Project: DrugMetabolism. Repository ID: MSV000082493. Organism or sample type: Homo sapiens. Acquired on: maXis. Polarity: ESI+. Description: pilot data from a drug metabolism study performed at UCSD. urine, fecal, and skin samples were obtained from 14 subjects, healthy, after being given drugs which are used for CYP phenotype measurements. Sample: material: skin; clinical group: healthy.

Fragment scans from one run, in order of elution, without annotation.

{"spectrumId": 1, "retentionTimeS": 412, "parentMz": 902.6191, "peakList": [[87.040, 3], [111.042, 3], [193.096, 3], [206.140, 6], [243.160, 3], [271.199, 3], [273.179, 3], [310.215, 4], [348.216, 4], [390.305, 4], [505.314, 3], [508.142, 4], [561.401, 3], [735.524, 4], [737.506, 8], [899.124, 4], [899.617, 4], [899.688, 6], [900.151, 5], [900.655, 13], [901.106, 5], [902.626, 100]]}

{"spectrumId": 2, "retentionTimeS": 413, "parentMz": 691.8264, "peakList": [[87.040, 22], [99.075, 13], [101.092, 22], [108.082, 22], [117.088, 50], [137.103, 57], [157.118, 14], [166.130, 32], [175.133, 43], [186.122, 17], [195.148, 16], [195.806, 13], [215.143, 24], [227.199, 100], [233.177, 20], [244.163, 10], [447.295, 12], [505.335, 15], [563.388, 14], [621.427, 12], [622.427, 10], [679.452, 20]]}

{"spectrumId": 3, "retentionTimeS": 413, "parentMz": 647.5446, "peakList": [[121.060, 3], [127.152, 3], [135.124, 2], [227.200, 100], [228.204, 23], [253.037, 2], [279.126, 3], [315.294, 5], [333.297, 2], [337.104, 16], [359.272, 3], [410.312, 2], [445.236, 2], [484.417, 3], [571.367, 3], [585.558, 3], [585.609, 2], [611.408, 2], [630.433, 3], [644.436, 3], [645.492, 3], [645.534, 2]]}

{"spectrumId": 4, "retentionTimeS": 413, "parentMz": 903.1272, "peakList": [[99.077, 3], [117.090, 2], [185.119, 3], [186.117, 2], [302.204, 2], [389.779, 3], [437.277, 2], [458.353, 2], [504.331, 3], [564.368, 2], [680.450, 2], [686.438, 2], [736.493, 2], [738.511, 2], [880.615, 2], [899.675, 9], [899.726, 3], [900.150, 8], [900.640, 6], [901.141, 4], [901.616, 22], [903.126, 100]]}

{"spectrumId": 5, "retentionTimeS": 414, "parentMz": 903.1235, "peakList": [[117.086, 4], [159.141, 2], [166.127, 2], [186.126, 2], [214.136, 2], [215.140, 4], [287.080, 2], [487.353, 2], [505.333, 3], [517.346, 2], [717.490, 2], [737.492, 2], [795.563, 3], [853.578, 2], [895.494, 2], [899.664, 4], [899.734, 2], [900.145, 11], [900.642, 10], [901.162, 2], [901.619, 29], [903.120, 100]]}

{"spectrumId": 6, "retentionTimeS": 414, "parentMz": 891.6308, "peakList": [[99.077, 53], [115.072, 41], [117.088, 30], [175.134, 37], [185.115, 33], [186.123, 62], [215.147, 40], [233.174, 37], [244.167, 51], [272.179, 46], [273.192, 56], [331.235, 35], [447.294, 40], [561.356, 35], [563.373, 35], [621.420, 42], [679.459, 49], [737.496, 41], [795.538, 44], [887.601, 55], [888.098, 100], [888.596, 75]]}

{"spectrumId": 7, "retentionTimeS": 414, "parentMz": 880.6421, "peakList": [[87.039, 29], [99.077, 45], [108.082, 37], [115.072, 48], [117.088, 67], [159.137, 19], [166.130, 16], [175.131, 100], [195.144, 16], [204.153, 15], [217.104, 27], [231.158, 17], [233.172, 32], [262.193, 42], [262.223, 13], [291.216, 29], [291.721, 16], [309.230, 16], [349.256, 18], [378.295, 12], [407.297, 20], [483.359, 17]]}

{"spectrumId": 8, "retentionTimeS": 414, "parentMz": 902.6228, "peakList": [[99.077, 2], [186.122, 3], [216.145, 1], [273.186, 2], [331.726, 1], [389.252, 3], [447.293, 1], [563.381, 2], [621.418, 2], [679.458, 2], [681.488, 2], [683.321, 1], [737.472, 1], [795.531, 2], [847.721, 1], [858.036, 1], [892.132, 2], [894.091, 1], [899.668, 3], [900.150, 4], [900.638, 12], [902.622, 100]]}

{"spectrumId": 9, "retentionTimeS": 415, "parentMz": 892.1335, "peakList": [[99.078, 44], [101.093, 48], [117.087, 93], [157.119, 45], [175.131, 60], [186.124, 57], [215.140, 64], [233.176, 61], [244.164, 72], [273.189, 100], [302.206, 39], [331.232, 56], [418.296, 55], [447.290, 47], [505.331, 60], [621.417, 46], [679.462, 74], [735.498, 38], [737.509, 50], [795.541, 38], [888.104, 48], [888.609, 39]]}

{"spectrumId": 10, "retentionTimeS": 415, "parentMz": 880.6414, "peakList": [[99.077, 31], [101.093, 31], [108.082, 45], [115.070, 32], [117.088, 80], [137.103, 30], [157.120, 57], [159.136, 25], [166.128, 44], [175.131, 100], [195.148, 19], [204.153, 38], [217.104, 58], [233.174, 92], [262.196, 62], [271.200, 21], [291.220, 93], [320.240, 25], [349.257, 30], [367.270, 22], [387.277, 18], [425.304, 28]]}

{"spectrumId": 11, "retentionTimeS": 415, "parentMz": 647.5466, "peakList": [[83.079, 5], [127.147, 12], [189.155, 5], [197.082, 5], [221.137, 4], [227.202, 100], [228.206, 18], [228.261, 5], [235.142, 5], [263.170, 6], [267.163, 5], [271.261, 6], [337.107, 55], [338.111, 7], [403.079, 4], [465.338, 6], [581.413, 5], [602.997, 4], [609.391, 7], [645.499, 7], [645.524, 10], [647.549, 9]]}

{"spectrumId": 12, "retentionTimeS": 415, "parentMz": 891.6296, "peakList": [[81.026, 63], [115.072, 51], [117.088, 78], [157.100, 50], [175.131, 100], [186.123, 84], [215.145, 91], [233.176, 75], [244.163, 78], [273.189, 81], [302.213, 60], [331.229, 52], [447.292, 78], [505.337, 62], [563.378, 89], [621.415, 48], [679.458, 93], [737.502, 91], [853.582, 49], [887.589, 53], [888.098, 68], [888.597, 51]]}

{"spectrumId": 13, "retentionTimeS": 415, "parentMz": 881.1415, "peakList": [[99.077, 22], [108.081, 44], [115.070, 17], [117.088, 79], [118.089, 12], [137.102, 14], [157.120, 28], [158.124, 9], [159.137, 9], [166.125, 29], [173.120, 13], [175.131, 100], [195.141, 10], [204.152, 49], [217.105, 17], [224.168, 11], [233.177, 66], [262.194, 23], [291.213, 34], [320.233, 17], [349.255, 15], [483.357, 16]]}

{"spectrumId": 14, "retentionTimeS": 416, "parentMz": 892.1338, "peakList": [[101.093, 31], [117.087, 90], [157.121, 51], [175.130, 64], [186.122, 100], [215.144, 47], [233.175, 43], [244.166, 65], [273.186, 91], [302.207, 68], [331.232, 59], [360.245, 41], [389.248, 33], [447.294, 56], [505.343, 70], [563.377, 49], [564.378, 30], [621.420, 45], [679.465, 38], [737.498, 33], [853.592, 40], [888.100, 60]]}

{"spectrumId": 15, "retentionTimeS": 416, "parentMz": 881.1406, "peakList": [[99.076, 23], [101.093, 13], [108.083, 42], [115.072, 24], [117.088, 52], [137.105, 23], [157.116, 11], [159.137, 15], [166.126, 33], [173.114, 10], [175.131, 100], [176.142, 13], [204.153, 30], [215.169, 11], [217.102, 17], [233.174, 61], [234.180, 12], [262.198, 38], [291.213, 35], [309.229, 12], [349.256, 20], [541.389, 10]]}

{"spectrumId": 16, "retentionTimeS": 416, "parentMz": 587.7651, "peakList": [[99.075, 25], [101.090, 9], [108.081, 100], [115.074, 21], [117.085, 65], [137.104, 54], [157.094, 8], [157.120, 10], [166.129, 29], [175.132, 72], [176.134, 18], [220.105, 8], [233.172, 26], [263.084, 8], [349.253, 17], [367.273, 9], [375.229, 10], [411.364, 13], [413.364, 9], [541.404, 9], [558.020, 32], [586.043, 40]]}

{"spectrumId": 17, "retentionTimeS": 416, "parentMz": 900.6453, "peakList": [[157.102, 24], [157.123, 27], [175.132, 38], [177.114, 37], [186.121, 35], [273.184, 34], [302.207, 33], [389.248, 47], [418.287, 29], [447.288, 35], [505.331, 35], [564.375, 28], [619.405, 23], [621.422, 39], [679.464, 65], [680.431, 26], [737.497, 41], [795.543, 72], [853.591, 41], [898.704, 23], [899.125, 32], [900.647, 100]]}

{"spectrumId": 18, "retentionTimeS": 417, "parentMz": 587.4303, "peakList": [[87.039, 21], [99.075, 9], [101.094, 12], [108.082, 43], [115.070, 25], [117.089, 100], [137.106, 28], [157.121, 17], [166.127, 11], [175.134, 44], [204.155, 10], [233.173, 21], [236.796, 7], [393.980, 7], [425.314, 21], [455.989, 11], [465.343, 8], [558.013, 35], [584.488, 9], [584.541, 7], [585.434, 8], [585.575, 15]]}

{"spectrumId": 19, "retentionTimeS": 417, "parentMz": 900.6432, "peakList": [[115.071, 17], [117.088, 19], [157.128, 19], [206.134, 23], [215.139, 18], [244.165, 34], [273.195, 19], [360.256, 29], [389.252, 42], [447.314, 30], [505.337, 45], [563.377, 53], [621.422, 20], [680.464, 21], [737.499, 40], [795.540, 19], [795.560, 21], [854.576, 19], [892.119, 20], [897.657, 31], [899.130, 18], [900.643, 100]]}

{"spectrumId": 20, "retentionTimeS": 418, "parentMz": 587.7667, "peakList": [[87.039, 31], [99.077, 24], [108.082, 71], [115.072, 16], [117.088, 100], [118.091, 10], [137.105, 41], [166.126, 23], [175.130, 80], [195.143, 8], [224.180, 6], [233.172, 45], [251.182, 7], [291.214, 18], [350.244, 7], [367.268, 12], [425.307, 9], [483.359, 7], [558.013, 24], [584.487, 8], [585.567, 8], [586.051, 60]]}

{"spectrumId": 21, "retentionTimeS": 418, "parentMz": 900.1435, "peakList": [[101.092, 18], [117.089, 36], [157.120, 17], [159.137, 12], [177.117, 15], [186.126, 19], [215.144, 27], [233.179, 22], [244.162, 21], [389.257, 26], [390.252, 12], [447.292, 29], [505.337, 19], [563.374, 25], [621.425, 17], [679.446, 13], [737.504, 19], [738.496, 19], [795.534, 12], [853.588, 20], [897.672, 12], [900.141, 100]]}

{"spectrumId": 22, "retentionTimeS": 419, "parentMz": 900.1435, "peakList": [[175.133, 18], [186.124, 31], [235.161, 17], [273.194, 25], [329.250, 21], [360.758, 21], [389.250, 14], [425.313, 16], [447.294, 30], [505.323, 14], [563.378, 20], [564.376, 17], [579.909, 13], [621.417, 25], [679.468, 31], [737.492, 16], [738.501, 25], [795.531, 20], [798.010, 13], [853.576, 31], [891.622, 22], [900.141, 100]]}

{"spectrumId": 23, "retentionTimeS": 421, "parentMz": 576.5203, "peakList": [[89.055, 11], [137.131, 9], [139.107, 8], [177.103, 8], [188.025, 9], [194.122, 10], [227.201, 100], [228.206, 32], [239.151, 8], [261.114, 8], [281.142, 8], [291.186, 12], [314.980, 11], [327.344, 8], [396.390, 10], [405.187, 10], [465.186, 11], [532.329, 10], [540.252, 9], [561.500, 11], [573.133, 10], [576.518, 19]]}

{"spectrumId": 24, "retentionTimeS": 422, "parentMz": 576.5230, "peakList": [[93.067, 7], [183.180, 10], [191.063, 10], [196.128, 7], [227.199, 100], [228.203, 35], [232.877, 7], [265.147, 9], [290.224, 8], [302.069, 7], [309.089, 7], [337.111, 11], [348.149, 7], [381.365, 7], [423.186, 8], [429.377, 10], [436.386, 9], [532.807, 7], [559.323, 7], [561.520, 7], [573.522, 8], [576.527, 20]]}

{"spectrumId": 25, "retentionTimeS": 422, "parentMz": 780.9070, "peakList": [[87.037, 17], [99.077, 58], [101.094, 31], [108.081, 39], [117.087, 100], [118.092, 22], [137.053, 17], [137.105, 25], [157.120, 25], [159.140, 12], [166.122, 26], [175.131, 63], [195.144, 24], [233.172, 35], [234.179, 25], [291.214, 20], [349.261, 19], [364.142, 12], [467.820, 12], [715.528, 18], [777.619, 13], [778.629, 12]]}

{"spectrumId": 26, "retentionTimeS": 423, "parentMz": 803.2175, "peakList": [[99.074, 11], [108.081, 15], [117.088, 30], [233.174, 19], [260.135, 8], [291.218, 10], [325.221, 8], [367.277, 8], [380.250, 9], [467.806, 8], [481.223, 7], [505.333, 8], [563.377, 11], [657.459, 8], [779.198, 8], [786.657, 8], [799.590, 7], [799.621, 7], [801.225, 8], [801.582, 9], [801.642, 11], [803.218, 100]]}

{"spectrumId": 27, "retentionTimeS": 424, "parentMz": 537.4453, "peakList": [[95.081, 4], [120.023, 4], [139.074, 3], [205.121, 3], [221.151, 3], [249.110, 3], [251.819, 3], [281.292, 6], [282.279, 10], [318.790, 7], [337.106, 4], [363.787, 5], [366.370, 5], [371.112, 3], [381.805, 4], [426.790, 5], [471.797, 3], [489.800, 21], [490.817, 3], [522.841, 3], [535.346, 3], [537.447, 100]]}

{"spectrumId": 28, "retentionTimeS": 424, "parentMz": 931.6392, "peakList": [[175.126, 6], [206.146, 9], [273.189, 9], [360.249, 6], [360.764, 11], [372.179, 8], [375.227, 10], [407.810, 6], [479.021, 8], [484.282, 7], [571.774, 11], [619.315, 6], [622.426, 7], [672.248, 6], [764.053, 6], [903.667, 7], [911.618, 8], [928.167, 15], [929.113, 7], [929.169, 13], [929.668, 15], [931.640, 100]]}

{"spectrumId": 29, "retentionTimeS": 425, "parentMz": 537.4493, "peakList": [[121.952, 1], [125.127, 2], [215.013, 2], [270.330, 1], [281.264, 3], [282.280, 5], [299.313, 3], [310.118, 1], [381.814, 2], [426.805, 3], [459.381, 2], [471.804, 2], [476.306, 1], [486.302, 2], [489.811, 7], [506.804, 1], [520.500, 2], [534.389, 2], [534.592, 3], [535.316, 2], [535.440, 2], [537.449, 100]]}

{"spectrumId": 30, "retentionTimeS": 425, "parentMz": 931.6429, "peakList": [[147.109, 5], [175.136, 8], [214.145, 5], [233.176, 5], [235.203, 6], [244.163, 6], [251.036, 6], [262.194, 7], [329.203, 4], [331.230, 5], [409.052, 4], [445.281, 6], [563.357, 4], [652.026, 4], [680.491, 5], [834.091, 6], [853.574, 6], [873.486, 4], [891.601, 4], [929.180, 14], [929.671, 19], [931.644, 100]]}

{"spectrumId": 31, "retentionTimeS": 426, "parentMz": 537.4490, "peakList": [[139.138, 1], [154.119, 1], [177.048, 1], [225.078, 1], [237.259, 1], [255.090, 1], [256.950, 1], [281.296, 1], [281.340, 1], [282.284, 2], [285.045, 1], [318.789, 2], [336.806, 1], [355.248, 1], [382.805, 2], [471.795, 2], [489.809, 4], [520.503, 1], [535.293, 1], [535.339, 2], [535.494, 1], [537.450, 100]]}

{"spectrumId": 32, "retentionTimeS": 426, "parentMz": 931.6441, "peakList": [[87.042, 3], [117.084, 3], [175.160, 3], [215.149, 3], [273.187, 6], [283.155, 3], [287.192, 3], [313.207, 3], [389.259, 4], [506.863, 3], [532.211, 3], [544.344, 4], [558.992, 3], [563.383, 4], [679.446, 4], [733.462, 4], [737.489, 4], [903.821, 3], [928.672, 3], [929.163, 5], [929.666, 19], [931.637, 100]]}

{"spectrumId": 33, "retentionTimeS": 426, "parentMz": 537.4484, "peakList": [[281.296, 1], [282.279, 3], [299.311, 2], [318.817, 1], [323.184, 1], [363.788, 1], [381.805, 2], [426.798, 2], [432.947, 1], [471.797, 2], [472.802, 1], [488.814, 1], [489.810, 4], [490.811, 1], [491.809, 1], [507.817, 1], [519.361, 1], [534.383, 1], [534.466, 1], [535.246, 1], [535.339, 1], [537.450, 100]]}

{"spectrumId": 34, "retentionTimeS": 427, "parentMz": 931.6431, "peakList": [[87.039, 5], [102.060, 3], [186.120, 8], [206.137, 6], [244.166, 6], [331.225, 4], [387.235, 3], [421.247, 3], [447.291, 3], [505.329, 4], [516.878, 3], [621.428, 3], [679.470, 5], [719.486, 3], [737.507, 4], [872.674, 3], [928.636, 5], [928.672, 4], [929.166, 10], [929.661, 12], [930.049, 3], [931.641, 100]]}

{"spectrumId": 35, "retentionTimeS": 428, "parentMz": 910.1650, "peakList": [[99.074, 16], [101.092, 17], [108.083, 35], [115.074, 55], [117.087, 81], [137.103, 21], [157.121, 30], [166.126, 36], [175.132, 72], [195.147, 37], [204.155, 21], [215.162, 17], [224.171, 26], [231.157, 15], [233.177, 100], [262.196, 49], [291.218, 22], [291.716, 16], [320.242, 34], [349.258, 24], [367.264, 15], [425.311, 13]]}

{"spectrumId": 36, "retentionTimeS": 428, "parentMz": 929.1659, "peakList": [[101.092, 26], [117.088, 20], [175.134, 25], [285.010, 22], [299.073, 29], [447.276, 28], [505.323, 28], [621.404, 26], [621.437, 29], [679.444, 21], [680.478, 31], [737.484, 20], [738.526, 26], [795.536, 31], [852.236, 21], [853.597, 36], [886.669, 21], [911.626, 36], [925.646, 24], [926.703, 34], [927.174, 21], [929.160, 100]]}

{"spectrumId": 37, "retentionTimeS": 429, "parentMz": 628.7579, "peakList": [[102.087, 6], [109.087, 6], [116.085, 6], [117.084, 10], [155.090, 6], [166.126, 6], [186.120, 7], [215.145, 8], [232.112, 12], [253.118, 6], [261.131, 7], [267.175, 7], [279.196, 6], [357.204, 9], [415.240, 9], [505.323, 7], [564.392, 6], [625.314, 9], [625.498, 29], [626.321, 8], [626.500, 13], [628.754, 100]]}

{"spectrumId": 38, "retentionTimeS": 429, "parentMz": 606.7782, "peakList": [[87.039, 10], [99.077, 21], [108.080, 30], [115.073, 18], [117.087, 100], [118.093, 17], [137.104, 43], [157.121, 18], [166.122, 28], [175.130, 48], [195.145, 20], [215.157, 11], [224.170, 12], [233.174, 45], [251.184, 12], [291.219, 15], [345.321, 10], [365.132, 18], [366.147, 12], [425.315, 16], [484.358, 12], [599.432, 10]]}

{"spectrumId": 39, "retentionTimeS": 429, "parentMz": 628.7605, "peakList": [[115.073, 10], [117.087, 13], [161.089, 10], [174.070, 11], [175.131, 15], [188.095, 8], [193.094, 10], [228.817, 14], [229.143, 8], [232.111, 9], [262.126, 12], [320.179, 9], [351.726, 9], [386.227, 10], [421.257, 8], [438.288, 9], [473.787, 12], [575.457, 9], [625.508, 21], [626.376, 10], [626.527, 9], [628.760, 100]]}

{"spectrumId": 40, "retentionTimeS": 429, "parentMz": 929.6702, "peakList": [[157.118, 24], [244.159, 16], [273.191, 16], [273.210, 26], [311.141, 14], [447.296, 22], [505.339, 17], [562.367, 15], [563.381, 31], [621.415, 33], [622.407, 14], [623.430, 17], [680.473, 23], [737.492, 16], [738.506, 19], [777.151, 14], [795.561, 17], [796.543, 21], [854.593, 15], [911.631, 23], [921.605, 15], [929.678, 100]]}

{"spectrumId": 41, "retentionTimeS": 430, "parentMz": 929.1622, "peakList": [[99.073, 27], [157.122, 31], [159.138, 24], [175.133, 17], [186.121, 20], [206.145, 17], [215.155, 18], [244.164, 39], [302.711, 25], [331.236, 18], [389.250, 22], [447.309, 18], [505.335, 26], [506.332, 16], [563.374, 17], [621.421, 18], [679.464, 31], [795.555, 16], [853.589, 29], [926.678, 20], [927.202, 25], [929.169, 100]]}

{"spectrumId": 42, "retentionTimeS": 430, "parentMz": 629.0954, "peakList": [[99.077, 8], [117.089, 7], [133.063, 4], [166.125, 5], [175.131, 7], [209.001, 5], [213.786, 7], [233.177, 8], [244.161, 5], [248.165, 4], [283.266, 6], [302.215, 5], [305.870, 5], [319.176, 7], [376.181, 4], [395.202, 4], [418.808, 5], [438.296, 6], [447.296, 7], [621.751, 5], [625.499, 10], [629.093, 100]]}

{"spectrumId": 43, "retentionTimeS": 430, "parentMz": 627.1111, "peakList": [[117.088, 15], [206.133, 7], [233.143, 5], [233.181, 4], [238.966, 5], [247.831, 5], [247.917, 5], [261.131, 4], [281.240, 5], [541.013, 7], [560.027, 5], [623.034, 20], [623.467, 4], [623.511, 8], [623.540, 7], [624.034, 100], [624.088, 5], [624.517, 8], [625.042, 5], [625.330, 6], [625.504, 8], [625.529, 11]]}

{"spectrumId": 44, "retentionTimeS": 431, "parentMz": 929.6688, "peakList": [[158.122, 9], [175.129, 23], [302.195, 13], [331.233, 10], [360.265, 10], [371.120, 8], [389.258, 14], [397.279, 9], [505.334, 12], [561.356, 8], [563.381, 23], [564.380, 11], [621.414, 15], [677.456, 13], [679.461, 12], [738.490, 13], [793.544, 10], [795.540, 23], [911.638, 16], [923.768, 8], [926.682, 13], [929.665, 100]]}

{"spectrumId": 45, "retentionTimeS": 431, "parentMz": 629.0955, "peakList": [[99.076, 3], [117.086, 4], [176.093, 6], [200.094, 3], [217.104, 4], [231.135, 4], [232.114, 5], [233.102, 4], [233.177, 4], [261.137, 4], [290.158, 3], [291.221, 5], [313.118, 3], [313.197, 5], [319.189, 4], [372.249, 6], [496.822, 4], [521.095, 4], [591.057, 3], [616.901, 4], [627.103, 4], [629.089, 100]]}

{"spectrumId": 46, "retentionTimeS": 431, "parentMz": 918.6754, "peakList": [[87.039, 27], [101.092, 40], [117.087, 62], [157.100, 37], [157.119, 32], [175.134, 100], [186.122, 48], [215.145, 59], [233.176, 48], [244.167, 69], [273.185, 77], [302.208, 100], [389.252, 36], [447.296, 39], [505.340, 33], [563.387, 37], [621.422, 52], [679.462, 55], [737.498, 52], [795.548, 43], [853.577, 29], [911.631, 29]]}

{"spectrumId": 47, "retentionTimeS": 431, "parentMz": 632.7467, "peakList": [[85.098, 7], [117.084, 7], [227.193, 11], [227.216, 6], [261.134, 14], [262.130, 8], [271.832, 7], [283.263, 17], [376.748, 7], [389.242, 8], [389.887, 7], [398.408, 8], [481.230, 8], [564.383, 7], [599.309, 7], [625.317, 9], [628.776, 16], [629.094, 100], [629.427, 58], [629.767, 22], [630.036, 9], [630.425, 7]]}

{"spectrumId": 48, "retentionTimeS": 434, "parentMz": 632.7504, "peakList": [[220.121, 10], [227.206, 16], [247.046, 9], [249.046, 9], [260.186, 8], [263.121, 11], [331.234, 8], [359.198, 10], [389.252, 15], [398.291, 11], [425.305, 9], [447.289, 10], [455.753, 10], [537.253, 10], [628.438, 8], [628.498, 10], [629.092, 100], [629.432, 85], [629.762, 65], [630.074, 9], [630.168, 8], [630.446, 13]]}

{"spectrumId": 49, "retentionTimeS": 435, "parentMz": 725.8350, "peakList": [[87.038, 11], [108.087, 12], [166.132, 7], [175.136, 7], [233.180, 15], [247.835, 6], [267.172, 10], [301.193, 10], [321.078, 8], [495.268, 14], [497.269, 6], [551.322, 14], [552.340, 9], [553.345, 8], [607.395, 23], [608.398, 7], [663.407, 8], [663.452, 56], [664.461, 47], [685.437, 17], [704.971, 6], [725.827, 100]]}

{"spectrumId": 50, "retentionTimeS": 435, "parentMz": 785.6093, "peakList": [[87.039, 14], [99.079, 7], [108.084, 18], [115.071, 13], [117.088, 5], [137.105, 8], [157.119, 7], [166.125, 13], [175.133, 18], [195.154, 6], [233.180, 17], [291.221, 13], [349.265, 6], [398.281, 5], [447.297, 7], [447.819, 5], [465.333, 5], [485.332, 6], [737.498, 9], [756.168, 5], [781.428, 6], [785.610, 100]]}

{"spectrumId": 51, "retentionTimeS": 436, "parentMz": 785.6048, "peakList": [[87.040, 6], [99.078, 13], [115.071, 13], [117.087, 20], [157.123, 11], [166.127, 7], [175.131, 16], [195.147, 6], [215.143, 10], [233.176, 9], [253.841, 8], [255.229, 6], [291.218, 6], [302.211, 6], [427.307, 6], [687.379, 6], [737.505, 13], [781.586, 7], [781.654, 7], [782.655, 7], [783.630, 8], [785.610, 100]]}

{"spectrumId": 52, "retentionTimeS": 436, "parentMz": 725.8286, "peakList": [[117.086, 7], [173.122, 7], [175.128, 12], [233.164, 8], [247.832, 11], [302.234, 8], [380.749, 15], [438.290, 8], [439.202, 10], [467.312, 9], [495.268, 19], [551.323, 13], [563.375, 9], [607.393, 30], [608.392, 21], [663.464, 28], [664.459, 14], [679.458, 8], [722.497, 12], [723.583, 13], [723.641, 8], [725.830, 100]]}

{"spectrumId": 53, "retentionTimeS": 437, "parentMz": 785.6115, "peakList": [[87.039, 11], [99.077, 12], [101.089, 12], [108.082, 21], [117.088, 38], [137.108, 10], [166.126, 18], [175.127, 21], [177.124, 9], [186.125, 10], [195.149, 11], [195.810, 11], [214.143, 11], [233.174, 17], [255.227, 9], [273.190, 18], [320.250, 7], [563.377, 10], [781.646, 8], [783.392, 9], [783.603, 9], [785.609, 100]]}

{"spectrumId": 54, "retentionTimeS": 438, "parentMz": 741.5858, "peakList": [[117.091, 12], [157.120, 7], [195.145, 6], [224.172, 7], [225.081, 6], [233.176, 7], [251.823, 6], [255.230, 13], [256.237, 9], [337.028, 8], [367.259, 6], [375.278, 9], [425.308, 7], [433.312, 15], [447.293, 7], [466.347, 8], [475.232, 7], [495.331, 13], [574.002, 6], [737.480, 7], [739.569, 7], [741.585, 100]]}

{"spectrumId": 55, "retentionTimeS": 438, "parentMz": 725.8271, "peakList": [[108.085, 8], [115.960, 7], [117.085, 24], [175.134, 15], [193.777, 7], [227.101, 7], [233.189, 7], [304.212, 7], [383.136, 7], [440.213, 7], [551.327, 9], [607.393, 12], [608.392, 15], [663.457, 33], [663.519, 9], [664.457, 25], [665.461, 9], [666.604, 7], [685.434, 19], [700.894, 8], [723.592, 9], [725.829, 100]]}

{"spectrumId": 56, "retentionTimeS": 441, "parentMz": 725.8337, "peakList": [[87.037, 4], [108.082, 5], [117.088, 6], [157.086, 4], [175.131, 6], [186.119, 4], [233.179, 8], [247.830, 5], [305.876, 4], [337.107, 5], [438.283, 10], [439.207, 9], [440.214, 4], [495.266, 10], [503.319, 4], [551.325, 6], [561.361, 5], [663.452, 9], [664.445, 5], [685.447, 5], [723.554, 4], [725.829, 100]]}

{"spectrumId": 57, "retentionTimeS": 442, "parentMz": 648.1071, "peakList": [[108.083, 6], [115.067, 5], [157.121, 8], [175.135, 5], [251.194, 6], [268.176, 5], [283.268, 5], [286.871, 6], [322.197, 6], [324.886, 6], [337.101, 35], [337.195, 5], [339.225, 5], [349.017, 6], [383.264, 5], [447.293, 6], [466.297, 5], [504.332, 8], [563.377, 6], [612.410, 6], [645.597, 6], [648.103, 100]]}

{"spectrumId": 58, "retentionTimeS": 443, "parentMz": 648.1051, "peakList": [[99.078, 5], [117.089, 7], [158.131, 4], [175.131, 6], [247.828, 5], [273.192, 4], [283.265, 4], [307.133, 4], [331.205, 4], [337.106, 41], [338.111, 17], [358.227, 4], [386.216, 3], [409.277, 8], [438.810, 3], [487.338, 5], [496.327, 5], [505.324, 4], [549.263, 3], [587.553, 5], [609.036, 4], [648.107, 100]]}

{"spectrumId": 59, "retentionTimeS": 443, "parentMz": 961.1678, "peakList": [[81.067, 2], [173.148, 2], [213.107, 2], [273.194, 2], [349.261, 2], [417.787, 3], [534.363, 2], [563.352, 3], [575.334, 2], [621.420, 2], [679.461, 3], [738.504, 2], [889.527, 2], [911.622, 2], [914.043, 2], [918.377, 2], [958.062, 2], [958.190, 10], [958.697, 8], [959.197, 4], [959.662, 9], [961.168, 100]]}

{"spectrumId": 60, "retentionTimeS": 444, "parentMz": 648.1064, "peakList": [[82.943, 3], [87.039, 3], [116.077, 4], [121.050, 3], [166.127, 4], [213.129, 3], [233.135, 4], [233.170, 5], [247.828, 4], [253.059, 3], [257.068, 3], [331.226, 3], [337.106, 22], [338.111, 6], [365.127, 4], [403.228, 3], [467.314, 3], [483.365, 3], [495.314, 4], [532.936, 4], [563.384, 3], [648.104, 100]]}

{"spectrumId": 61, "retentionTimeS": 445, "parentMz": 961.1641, "peakList": [[99.076, 2], [117.088, 2], [126.974, 2], [199.093, 1], [215.091, 2], [215.143, 1], [337.109, 2], [422.287, 2], [505.339, 4], [563.370, 2], [649.126, 1], [679.094, 2], [684.761, 2], [795.535, 1], [911.641, 2], [956.697, 1], [958.177, 4], [958.691, 3], [959.172, 4], [959.601, 2], [959.657, 6], [961.166, 100]]}

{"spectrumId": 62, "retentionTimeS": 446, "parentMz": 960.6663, "peakList": [[117.088, 1], [215.058, 1], [233.174, 3], [249.152, 2], [282.188, 2], [293.698, 2], [299.038, 1], [322.228, 1], [360.244, 1], [426.766, 2], [503.311, 1], [565.645, 1], [575.303, 1], [619.431, 1], [679.478, 2], [691.277, 2], [853.594, 2], [952.451, 2], [956.656, 1], [958.179, 4], [958.680, 4], [960.668, 100]]}

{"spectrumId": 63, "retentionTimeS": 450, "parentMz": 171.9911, "peakList": [[84.955, 8], [86.931, 7], [102.943, 7], [106.940, 8], [118.965, 9], [131.927, 21], [133.967, 7], [135.966, 10], [141.957, 57], [148.974, 100], [149.942, 10], [149.979, 8], [150.973, 9], [151.953, 9], [153.957, 11], [154.958, 10], [156.964, 8], [159.968, 47], [160.951, 8], [163.006, 12], [167.955, 16], [171.993, 22]]}
